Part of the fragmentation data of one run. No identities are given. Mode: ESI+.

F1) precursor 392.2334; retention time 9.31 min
mz,intensity
105.081,297
121.027,336
147.121,343
149.027,999
158.901,480
173.057,297
184.931,450
190.887,397
198.944,275
205.887,282
214.918,343
216.947,625
217.968,519
218.856,297
222.900,305
234.977,381
245.886,343
248.853,320
251.015,290
252.022,328
273.883,359
299.856,679
299.890,420
303.177,374
311.070,282
345.148,290
348.102,366
350.836,305

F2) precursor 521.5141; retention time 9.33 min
mz,intensity
144.018,538
169.953,472
186.919,549
204.895,439
214.918,604
232.926,999
241.969,483
248.919,593
248.998,439
265.973,549
266.152,439
270.134,461
288.858,549
335.252,538
338.910,439
339.951,450
342.923,549
385.170,439
387.795,494
400.837,461
404.996,604
405.388,439
434.824,494
442.812,439
451.485,527
452.087,505
454.944,472
475.201,505

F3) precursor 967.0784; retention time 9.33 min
mz,intensity
80.106,171
214.917,227
222.903,176
230.888,259
234.971,180
253.928,157
260.111,185
282.912,185
284.954,166
291.961,148
313.906,217
344.879,236
348.659,153
352.385,204
384.288,190
455.916,208
531.838,148
606.267,194
633.875,231
674.689,176
679.422,208
724.946,194
789.991,227
855.594,190
922.012,472
922.020,999
923.023,213
953.664,139

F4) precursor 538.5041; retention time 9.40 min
mz,intensity
145.141,440
151.976,473
222.989,516
227.945,451
230.064,569
235.952,526
249.008,967
258.970,483
265.000,548
265.950,591
276.286,591
280.853,526
321.928,591
321.958,591
347.813,548
372.972,505
377.899,451
386.476,580
395.478,999
404.494,537
413.807,462
433.935,451
442.500,537
451.480,537
459.289,440
459.459,569
475.835,548
480.466,473

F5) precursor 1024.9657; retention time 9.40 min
mz,intensity
238.739,276
285.872,419
349.846,419
350.900,485
358.992,514
414.208,276
565.896,495
623.804,390
650.930,409
788.088,380
811.945,390
836.220,685
880.031,380
902.060,390
921.954,361
924.942,371
944.014,342
983.950,466
986.924,285
992.942,342
998.342,342
1001.932,999
1002.157,304
1002.905,314
1002.989,361
1003.975,342
1012.016,285
1012.991,352

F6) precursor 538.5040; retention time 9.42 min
mz,intensity
102.092,483
159.977,584
173.996,539
188.929,505
214.921,887
244.817,573
289.935,471
319.958,505
321.897,595
325.220,460
339.955,539
356.842,539
357.334,629
358.928,584
359.807,550
361.761,550
375.803,483
386.473,999
395.484,719
398.470,573
433.955,505
442.487,505
451.461,584
453.947,909
473.758,517
499.008,640
512.254,471
532.303,505

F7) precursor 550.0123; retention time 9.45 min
mz,intensity
95.010,396
102.092,344
115.960,801
157.982,344
163.903,405
173.991,362
175.986,362
214.917,396
220.015,465
238.952,999
247.008,396
277.933,431
318.919,353
319.940,422
322.212,422
331.952,405
353.290,431
360.853,388
378.269,370
388.922,370
432.492,482
436.803,422
438.785,594
450.270,388
462.994,362
482.987,422
545.959,542
546.973,413

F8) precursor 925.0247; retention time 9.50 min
mz,intensity
341.944,51
565.957,51
677.979,116
789.991,131
922.011,999
923.016,285

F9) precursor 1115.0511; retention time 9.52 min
mz,intensity
79.067,245
93.921,178
134.979,223
144.841,134
180.996,192
191.003,112
192.018,196
193.086,205
194.035,999
195.039,370
196.032,718
202.005,161
204.024,116
204.946,161
206.028,125
501.198,205
633.040,165
752.431,71
769.654,156
816.642,143
864.303,192
916.898,303
918.803,116
921.996,152
922.019,125
999.853,134
1001.931,120
1098.399,165

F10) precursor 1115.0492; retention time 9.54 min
mz,intensity
156.042,122
176.034,113
194.035,999
195.041,94
195.059,113
196.034,295
196.064,120
197.037,170
202.022,115
204.038,98
419.988,84
490.142,77
518.209,70
533.268,74
561.879,103
581.245,91
711.739,86
787.641,125
804.380,72
820.548,55
922.008,48
925.474,118
943.171,70
968.510,70
986.374,82
1004.994,82
1038.854,72
1040.631,96

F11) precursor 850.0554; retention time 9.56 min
mz,intensity
154.992,264
176.988,226
177.009,219
274.984,290
325.887,232
348.986,219
385.459,387
441.971,200
449.969,251
460.526,206
467.747,206
469.962,206
498.767,354
505.099,342
563.956,290
564.973,200
584.950,239
586.655,200
625.968,206
635.936,200
677.007,200
678.706,239
689.717,219
720.954,258
807.978,999
808.981,206
809.022,206
810.000,226

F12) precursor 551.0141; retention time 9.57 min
mz,intensity
95.012,346
108.110,250
113.967,999
119.964,250
175.979,282
185.953,250
201.889,282
247.930,256
287.996,352
319.933,295
341.961,307
343.911,314
360.857,269
363.755,288
370.068,307
370.968,269
380.419,429
387.893,275
392.237,320
407.242,295
411.955,301
432.359,307
433.947,301
441.452,327
442.976,269
503.222,295
525.880,269
526.364,295

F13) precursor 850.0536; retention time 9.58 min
mz,intensity
154.999,247
155.992,215
173.988,192
175.993,403
192.002,229
248.913,179
256.969,183
319.940,211
324.918,174
359.931,197
402.097,192
431.938,225
448.814,202
462.724,197
496.752,188
530.674,215
548.137,266
561.582,197
563.964,247
573.230,257
582.003,174
635.978,174
668.598,202
675.991,298
688.683,234
713.168,179
808.000,999
808.990,385

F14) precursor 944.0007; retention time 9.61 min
mz,intensity
107.965,756
168.953,486
199.867,999
395.480,675
398.156,500
446.859,378
517.724,230
604.637,459
648.359,203
734.511,230
748.450,324
750.559,405
771.565,121
775.695,446
783.547,270
789.491,297
795.947,419
806.578,338
816.261,176
822.550,257
874.590,351
901.408,432
921.996,567
922.045,580
940.026,553

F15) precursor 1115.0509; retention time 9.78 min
mz,intensity
135.067,79
153.973,51
173.993,95
192.022,133
193.101,79
193.799,105
194.036,999
194.123,56
194.164,61
195.043,95
196.032,179
301.143,44
348.373,46
449.269,72
553.279,110
611.739,100
656.543,77
742.922,61
770.758,69
783.095,136
789.983,87
873.789,79
902.580,113
928.874,44
935.936,69
937.776,87
943.978,49
1017.627,87

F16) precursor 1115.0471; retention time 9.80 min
mz,intensity
64.900,169
89.883,149
116.074,202
172.989,153
178.027,136
187.890,173
194.037,999
194.081,289
195.029,231
196.038,855
197.043,157
199.093,165
204.030,173
216.847,111
407.885,210
495.351,219
693.627,140
749.839,198
765.148,235
790.017,140
807.945,103
839.071,186
858.601,95
891.195,178
973.843,120
1001.306,107
1038.391,107
1095.886,157

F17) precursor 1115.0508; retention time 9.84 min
mz,intensity
52.977,94
73.044,106
148.983,123
182.197,109
192.023,200
193.054,88
194.036,999
194.936,203
195.045,217
196.038,497
197.035,82
442.306,94
545.902,94
549.274,120
575.281,126
677.986,97
707.640,73
789.183,85
814.885,85
869.599,79
886.786,76
901.515,94
909.331,88
943.990,115
969.383,109
981.460,138
1005.896,94
1074.493,106

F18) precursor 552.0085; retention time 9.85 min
mz,intensity
112.015,159
115.962,999
128.966,178
148.073,170
150.969,151
154.999,155
166.944,194
167.031,170
185.954,230
203.961,186
242.918,178
249.916,214
324.936,155
331.230,159
350.769,210
350.974,155
352.778,190
359.942,230
392.915,159
395.872,174
425.081,174
441.457,178
451.937,182
454.027,254
454.910,166
471.966,159
498.981,202
543.956,166

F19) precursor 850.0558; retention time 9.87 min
mz,intensity
70.016,118
96.017,130
164.962,154
175.983,148
227.926,118
299.915,124
300.066,130
313.684,148
317.946,164
360.902,127
442.206,130
476.847,118
503.919,136
559.287,130
563.968,127
564.959,130
637.111,133
637.659,121
655.969,173
658.145,121
675.985,194
677.005,139
689.257,121
694.004,115
694.859,133
738.464,136
808.003,999
809.004,170

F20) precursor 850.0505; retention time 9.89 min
mz,intensity
111.981,150
236.962,136
250.902,168
254.966,132
265.016,161
319.941,157
350.960,150
359.946,168
434.953,132
441.965,146
442.917,185
451.951,136
471.961,168
503.990,143
523.969,139
524.812,171
558.836,139
563.949,268
611.237,175
615.903,136
632.193,136
640.895,143
655.966,146
667.409,139
683.777,150
736.124,132
808.000,999
809.004,218

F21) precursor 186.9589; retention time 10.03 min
mz,intensity
94.979,456
97.976,250
100.932,999
104.958,445
113.971,250
114.944,423
116.973,413
118.949,543
120.085,510
128.963,391
130.962,391
138.958,423
156.073,434
158.086,597
160.959,489

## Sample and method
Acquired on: maXis
Study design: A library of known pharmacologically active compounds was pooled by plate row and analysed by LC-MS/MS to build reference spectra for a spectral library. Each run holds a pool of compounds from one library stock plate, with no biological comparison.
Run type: standard
Extract: methanol
Dose: 10 µM
Study: NIH Pharmacologically Active Library
